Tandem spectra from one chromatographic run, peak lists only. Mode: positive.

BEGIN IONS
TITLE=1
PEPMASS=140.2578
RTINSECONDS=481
57.935 100
98.961 15
116.972 12
126.968 2
END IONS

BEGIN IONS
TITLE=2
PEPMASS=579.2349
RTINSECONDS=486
205.050 100
98.060 45
409.093 44
379.083 25
480.167 24
394.071 14
351.086 11
175.039 10
450.157 8
455.100 7
289.118 5
273.744 5
497.406 5
END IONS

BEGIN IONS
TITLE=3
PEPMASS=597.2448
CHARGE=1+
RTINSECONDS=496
98.061 100
410.099 51
380.088 38
152.072 37
481.173 28
379.084 26
395.076 23
409.096 23
99.064 17
394.072 15
153.075 12
373.097 10
179.035 10
303.054 9
374.099 8
480.168 7
331.139 6
247.063 6
304.055 6
330.135 6
275.057 5
352.095 5
END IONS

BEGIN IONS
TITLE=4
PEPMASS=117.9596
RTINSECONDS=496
58.065 100
59.073 62
76.933 3
END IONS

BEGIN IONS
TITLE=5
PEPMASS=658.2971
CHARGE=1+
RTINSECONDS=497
397.093 100
381.062 54
369.098 50
234.113 42
98.060 36
278.103 36
306.134 33
235.061 32
236.093 31
409.058 26
246.077 17
468.168 14
209.044 13
410.124 12
286.108 11
452.136 9
619.262 9
354.078 9
341.104 9
441.080 8
338.080 7
151.854 6
END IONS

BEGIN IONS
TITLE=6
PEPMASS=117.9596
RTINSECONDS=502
58.065 100
59.073 65
76.933 3
END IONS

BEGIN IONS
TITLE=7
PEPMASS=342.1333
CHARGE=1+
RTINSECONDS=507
132.045 100
148.040 57
120.045 42
194.095 31
174.056 31
193.088 18
175.060 15
104.050 9
121.066 8
133.066 6
188.072 6
105.071 5
160.077 5
177.056 5
165.092 5
146.061 4
149.060 3
163.076 3
137.060 2
195.098 2
END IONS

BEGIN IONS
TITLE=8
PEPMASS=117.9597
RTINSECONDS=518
58.065 100
59.073 63
76.933 3
END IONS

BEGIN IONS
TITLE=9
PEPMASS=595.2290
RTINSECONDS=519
179.035 100
301.038 53
98.061 43
275.058 33
306.137 32
425.091 30
344.116 27
524.160 21
453.086 17
316.120 7
379.080 7
381.090 5
311.708 5
END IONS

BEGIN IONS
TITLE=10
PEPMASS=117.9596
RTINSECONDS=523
58.065 100
59.073 63
76.933 3
END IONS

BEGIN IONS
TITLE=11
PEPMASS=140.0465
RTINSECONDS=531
57.935 100
98.961 17
116.972 12
END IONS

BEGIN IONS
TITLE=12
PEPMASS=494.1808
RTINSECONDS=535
166.086 100
205.051 14
276.124 13
272.129 9
201.055 4
107.018 4
110.023 3
77.053 3
END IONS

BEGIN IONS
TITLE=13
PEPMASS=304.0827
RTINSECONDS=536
244.097 100
165.055 58
226.894 43
208.883 27
180.888 15
145.003 14
238.985 11
205.049 9
70.065 9
260.022 7
235.061 4
220.036 4
146.011 4
143.995 4
290.032 4
72.081 3
68.049 3
244.127 3
175.039 3
113.059 3
162.031 3
96.043 3
END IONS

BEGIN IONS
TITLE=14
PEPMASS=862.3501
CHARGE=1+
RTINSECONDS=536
573.221 100
244.097 49
298.105 47
283.082 17
623.168 14
245.127 9
245.100 9
348.052 9
624.170 7
295.075 6
333.029 4
432.986 2
279.243 2
END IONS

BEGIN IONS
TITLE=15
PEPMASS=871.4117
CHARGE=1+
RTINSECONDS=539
98.060 100
205.050 88
276.124 48
379.084 20
450.156 13
152.070 11
521.228 7
351.087 7
397.669 7
296.131 7
165.055 6
353.103 6
361.750 6
342.125 6
234.112 5
112.931 4
95.087 3
END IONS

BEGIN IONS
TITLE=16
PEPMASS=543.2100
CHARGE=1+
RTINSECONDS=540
298.105 100
268.094 29
245.126 17
543.211 14
283.082 13
END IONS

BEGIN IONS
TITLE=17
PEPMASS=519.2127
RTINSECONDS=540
319.062 100
349.072 93
420.146 76
98.060 70
334.049 34
349.111 8
425.151 8
123.156 6
345.928 6
119.143 5
END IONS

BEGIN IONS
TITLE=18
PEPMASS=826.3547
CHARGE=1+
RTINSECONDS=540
98.061 100
205.051 84
276.126 56
234.115 16
379.084 16
165.056 14
527.139 12
351.088 11
353.105 7
801.366 7
329.730 6
180.009 5
107.096 4
END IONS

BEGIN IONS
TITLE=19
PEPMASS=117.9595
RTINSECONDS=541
58.065 100
59.073 60
76.933 4
95.050 3
94.944 3
END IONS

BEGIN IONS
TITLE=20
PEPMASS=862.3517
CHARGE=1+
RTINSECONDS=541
298.105 100
543.210 99
268.095 25
573.220 13
283.082 10
245.126 3
543.111 2
END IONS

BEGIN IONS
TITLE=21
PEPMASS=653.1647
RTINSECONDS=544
369.998 100
354.974 77
319.035 38
330.027 37
197.058 33
251.069 32
372.985 31
345.051 19
195.043 19
334.058 16
252.077 15
225.054 15
385.022 14
253.085 11
304.049 11
332.046 11
317.020 10
302.033 10
281.080 9
291.041 8
348.038 8
388.009 8
END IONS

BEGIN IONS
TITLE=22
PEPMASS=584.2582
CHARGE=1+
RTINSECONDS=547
152.071 100
153.074 65
154.076 30
155.079 6
110.024 5
END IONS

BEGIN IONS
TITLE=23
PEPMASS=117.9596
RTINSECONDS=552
58.065 100
59.073 64
76.933 5
94.943 3
59.930 3
95.049 2
END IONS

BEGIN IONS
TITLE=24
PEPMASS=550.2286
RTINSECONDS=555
244.097 100
276.124 40
205.050 39
98.060 31
451.158 18
380.085 13
350.075 12
349.070 7
365.061 6
379.081 6
99.063 6
421.149 4
364.058 3
420.145 3
450.154 3
190.027 2
END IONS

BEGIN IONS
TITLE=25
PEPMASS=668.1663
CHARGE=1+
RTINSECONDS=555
244.097 100
118.086 52
589.127 12
492.074 8
301.040 2
491.065 2
END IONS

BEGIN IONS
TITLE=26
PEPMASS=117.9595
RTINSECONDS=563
58.065 100
59.073 66
76.933 5
95.049 3
59.930 2
END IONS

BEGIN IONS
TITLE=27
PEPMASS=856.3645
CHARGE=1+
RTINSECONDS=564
276.123 100
205.050 81
98.060 58
235.060 30
306.134 16
573.139 16
557.141 5
179.034 5
326.104 5
409.094 5
421.092 5
165.055 5
543.123 4
298.110 4
571.118 3
315.087 3
542.120 3
379.082 3
480.167 3
300.126 3
643.145 3
264.123 3
END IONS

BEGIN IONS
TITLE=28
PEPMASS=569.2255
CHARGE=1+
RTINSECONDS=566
298.105 100
271.142 26
294.111 22
569.227 4
283.083 3
516.763 3
433.918 3
323.783 3
100.073 3
209.029 3
180.892 2
81.923 2
END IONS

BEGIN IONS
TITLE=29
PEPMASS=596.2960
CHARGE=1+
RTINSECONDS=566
205.050 100
206.053 50
276.124 39
277.127 34
190.026 3
552.242 3
END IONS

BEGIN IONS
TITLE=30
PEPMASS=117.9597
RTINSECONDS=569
58.065 100
59.073 64
76.933 4
END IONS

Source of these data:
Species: Piper
Mass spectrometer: Orbitrap ID-X
Preparation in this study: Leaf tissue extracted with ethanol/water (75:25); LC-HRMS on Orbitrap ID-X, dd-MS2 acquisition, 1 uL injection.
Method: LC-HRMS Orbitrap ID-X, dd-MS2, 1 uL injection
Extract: ethanol/water 75:25
Material: leaf
Data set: Piper Plants LC-HRMS Screening
MassIVE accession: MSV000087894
